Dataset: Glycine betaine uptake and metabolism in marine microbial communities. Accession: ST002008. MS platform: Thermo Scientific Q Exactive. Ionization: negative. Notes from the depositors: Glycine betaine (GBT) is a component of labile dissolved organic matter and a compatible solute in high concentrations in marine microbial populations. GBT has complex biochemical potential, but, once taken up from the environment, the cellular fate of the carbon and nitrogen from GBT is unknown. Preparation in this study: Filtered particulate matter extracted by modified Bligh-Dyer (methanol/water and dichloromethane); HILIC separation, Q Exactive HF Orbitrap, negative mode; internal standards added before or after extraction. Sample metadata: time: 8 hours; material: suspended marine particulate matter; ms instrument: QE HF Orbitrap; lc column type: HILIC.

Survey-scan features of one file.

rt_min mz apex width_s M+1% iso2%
19.65 228.0698 8.9e4 9 - -
19.67 127.0502 1.4e5 16 - -
19.68 60.9571 2.7e5 5 - -
19.70 69.0082 1.5e5 6 - -
19.70 141.0005 1.1e5 13 - -
19.72 88.0392 1.4e5 7 - -
19.72 191.0569 1.3e5 7 - -
19.72 160.0620 1.1e5 9 - -
19.72 166.0536 9.8e4 11 - -
19.73 280.9057 1.8e5 23 - -
19.75 60.8696 6.9e5 10 - -
19.75 200.0937 1.4e5 7 - -
19.75 193.0725 1.4e5 10 - -
19.78 256.9111 1.9e5 37 - -
19.81 60.9667 6.5e5 9 - -
19.81 60.9785 2.5e5 15 - -
19.81 61.9986 1.9e5 13 - -
19.83 258.9203 1.2e5 9 - -
19.84 171.1384 1.8e5 21 - -
19.86 256.9468 1.5e5 14 - -
19.86 213.0890 1.3e5 13 - -
19.89 61.0361 2.8e5 11 - -
19.89 134.9809 1.7e5 78 - -
19.90 268.9187 1.2e5 7 - -
19.90 98.9657 9.0e4 8 - -
19.92 157.0512 6.0e5 19 - -
19.92 203.0935 2.3e5 12 - -
19.92 228.0890 2.0e5 12 - -
19.92 108.0385 1.9e5 20 - -
19.92 174.0667 1.7e5 12 - -
19.94 175.0619 4.8e5 9 - -
19.94 184.0622 2.1e5 12 - -
19.94 61.0101 1.9e5 7 - -
19.94 183.0669 1.5e5 16 - -
19.94 146.0545 1.3e5 8 - -
19.95 101.0345 1.4e5 30 - -
19.95 162.0303 1.1e5 8 - -
19.98 88.0028 2.0e5 35 - -
19.98 133.0591 1.7e5 17 - -
19.98 249.9703 1.0e5 9 - -
19.98 89.0232 9.9e4 12 - -
20.00 123.0189 2.0e5 44 - -
20.00 129.0912 1.9e5 17 - -
20.00 102.0549 1.3e5 12 - -
20.02 128.0343 1.1e5 9 - -
20.03 61.0273 3.3e5 13 - -
20.03 162.9593 1.5e5 18 - -
20.05 95.0239 7.0e5 11 - -
20.05 107.0240 6.5e5 9 - -
20.05 108.0192 6.2e5 12 - -
20.05 65.9972 5.7e5 9 - -
20.05 123.0553 5.7e5 32 - -
20.05 97.0396 5.6e5 5 - -
20.05 125.0346 4.9e5 8 - -
20.05 99.0188 4.7e5 12 - -
20.05 111.0189 4.7e5 4 - -
20.05 69.0082 4.3e5 11 - -
20.05 93.0082 3.5e5 12 - -
20.05 149.0460 3.5e5 23 - -
20.05 139.0503 3.5e5 7 - -
20.05 76.0028 3.4e5 10 - -
20.05 161.0461 3.4e5 12 - -
20.05 140.0456 2.8e5 13 - -
20.05 138.0299 2.4e5 16 - -
20.05 96.0556 2.3e5 44 - -
20.05 150.0300 2.3e5 13 - -
20.05 190.9744 2.3e5 39 - -
20.05 160.0621 1.9e5 8 - -
20.05 72.9919 1.6e5 43 - -
20.05 112.9981 1.6e5 23 - -
20.05 157.0112 1.3e5 10 - -
20.05 165.0186 1.3e5 7 - -
20.05 206.9522 1.2e5 23 - -
20.06 90.0086 4.2e5 8 - -
20.06 133.0397 2.7e5 30 - -
20.06 119.0241 2.5e5 31 - -
20.06 120.0193 1.8e5 37 - -
20.06 188.0572 1.6e5 10 - -
20.06 257.9214 1.6e5 29 - -
20.06 100.0029 1.5e5 8 - -
20.08 227.9225 2.1e5 29 - -
20.08 280.9059 1.8e5 6 - -
20.08 272.9245 1.6e5 29 - -
20.09 89.0133 2.1e5 10 - -
20.11 60.9667 4.7e5 8 - -
20.11 123.9010 1.2e5 7 - -
20.13 228.9322 1.5e5 7 - -
20.14 86.0236 6.0e5 34 - -
20.14 76.9868 3.7e5 7 - -
20.14 84.0191 1.8e5 6 - -
20.14 205.0727 1.8e5 14 - -
20.14 108.0555 1.8e5 43 - -
20.14 185.0825 1.3e5 6 - -
20.16 60.8696 6.9e5 6 - -
20.16 174.9737 1.5e5 18 - -
20.16 165.0775 1.4e5 21 - -
20.19 102.0550 1.1e5 9 - -
20.22 129.0296 9.0e4 8 - -
20.30 175.0619 6.9e5 11 - -
20.30 107.0240 6.6e5 6 - -
20.30 124.0506 6.6e5 6 - -
20.30 108.0192 6.3e5 9 - -
20.30 65.9972 6.0e5 3 - -
20.30 121.0397 5.9e5 11 - -
20.30 133.0510 5.6e5 15 - -
20.30 125.0346 5.5e5 6 - -
20.30 138.0663 4.7e5 4 - -
20.30 97.0396 4.2e5 7 - -
20.30 164.0458 3.7e5 24 - -
20.30 144.0558 3.6e5 28 - -
20.30 173.0462 3.5e5 9 - -
20.30 140.0455 3.1e5 3 - -
20.30 67.0289 2.8e5 9 - -
20.30 116.0243 2.7e5 16 - -
20.30 178.0615 2.2e5 14 - -
20.30 193.0725 2.2e5 9 - -
20.30 127.0502 1.8e5 13 - -
20.30 203.0571 1.5e5 9 - -
20.32 61.0269 3.2e5 10 - -
20.32 129.0546 1.2e5 8 - -
20.33 134.9810 1.5e5 25 - -
20.33 141.0004 1.1e5 8 - -
20.35 116.9275 4.8e5 130 - -
20.35 210.0782 2.0e5 15 - -
20.35 180.0770 1.4e5 16 - -
20.35 205.1594 1.3e5 16 - -
20.36 201.0778 2.5e5 19 - -
20.38 257.9215 1.5e5 30 - -
20.39 107.0433 6.9e5 18 - -
20.39 110.0349 6.8e5 12 - -
20.39 147.0668 6.0e5 9 - -
20.39 90.0086 5.8e5 14 - -
20.39 137.0348 5.6e5 6 - -
20.39 93.0082 5.3e5 9 - -
20.39 166.0615 5.1e5 5 - -
20.39 160.0508 5.0e5 9 - -
20.39 149.0459 4.9e5 14 - -
20.39 189.0777 4.7e5 11 - -
20.39 202.0731 4.3e5 24 - -
20.39 150.0301 4.2e5 5 - -
20.39 177.0775 4.0e5 21 - -
20.39 172.0621 4.0e5 13 - -
20.39 113.0345 3.9e5 12 - -
20.39 187.0620 3.9e5 15 - -
20.39 160.0622 3.4e5 7 - -
20.39 146.0714 3.4e5 10 - -
20.39 173.0825 3.3e5 17 - -
20.39 110.0430 3.1e5 6 - -
20.39 84.0191 2.8e5 16 - -
20.39 174.0666 2.8e5 13 - -
20.39 179.0568 2.8e5 6 - -
20.39 139.0503 2.6e5 12 - -
20.39 228.0889 2.5e5 14 - -
20.39 184.0621 2.5e5 14 - -
20.39 151.0616 2.5e5 9 - -
20.39 89.0133 2.5e5 15 - -
20.39 94.0286 2.5e5 38 - -
20.39 232.0838 2.2e5 8 - -
20.39 134.0714 2.2e5 37 - -
20.39 112.0392 2.1e5 8 - -
20.39 133.0591 2.1e5 27 - -
20.39 161.0825 2.1e5 30 - -
20.39 191.0569 2.0e5 40 - -
20.39 185.0826 1.9e5 10 - -
20.39 205.0727 1.9e5 13 - -
20.39 176.0459 1.8e5 10 - -
20.39 151.0504 1.8e5 11 - -
20.39 200.0572 1.5e5 9 - -
20.39 88.0028 1.5e5 35 - -
20.39 199.0623 1.5e5 8 - -
20.39 219.0885 1.4e5 9 - -
20.39 174.0777 1.2e5 12 - -
20.41 138.0187 1.6e5 46 - -
20.41 240.9462 9.7e4 9 - -
20.43 135.0554 2.5e5 11 - -
20.43 123.0189 2.1e5 12 - -
20.43 265.9103 1.8e5 28 - -
20.43 191.0934 1.6e5 43 - -
20.43 256.9466 1.6e5 20 - -
20.43 98.9657 1.6e5 31 - -
20.43 171.1383 1.4e5 11 - -
20.43 230.1045 9.7e4 5 - -
20.44 119.0240 3.4e5 12 - -
20.44 133.0397 2.6e5 20 - -
20.44 225.0890 1.6e5 15 - -
20.46 61.0270 3.4e5 9 - -
20.47 61.0029 5.8e5 4 - -
20.47 61.0055 3.4e5 9 - -
20.47 158.0464 1.6e5 38 - -
20.49 112.9981 1.9e5 7 - -
20.49 101.0344 1.5e5 4 - -
20.51 72.9919 1.1e5 11 - -
20.52 312.9024 1.2e5 8 - -
20.54 256.9111 1.8e5 35 - -
20.54 268.9190 1.2e5 23 - -
20.55 63.9995 1.6e5 6 - -
20.57 322.9188 1.4e5 27 - -
20.57 223.9249 1.3e5 10 - -
20.58 61.0368 1.8e5 30 - -
20.58 162.9593 1.5e5 28 - -
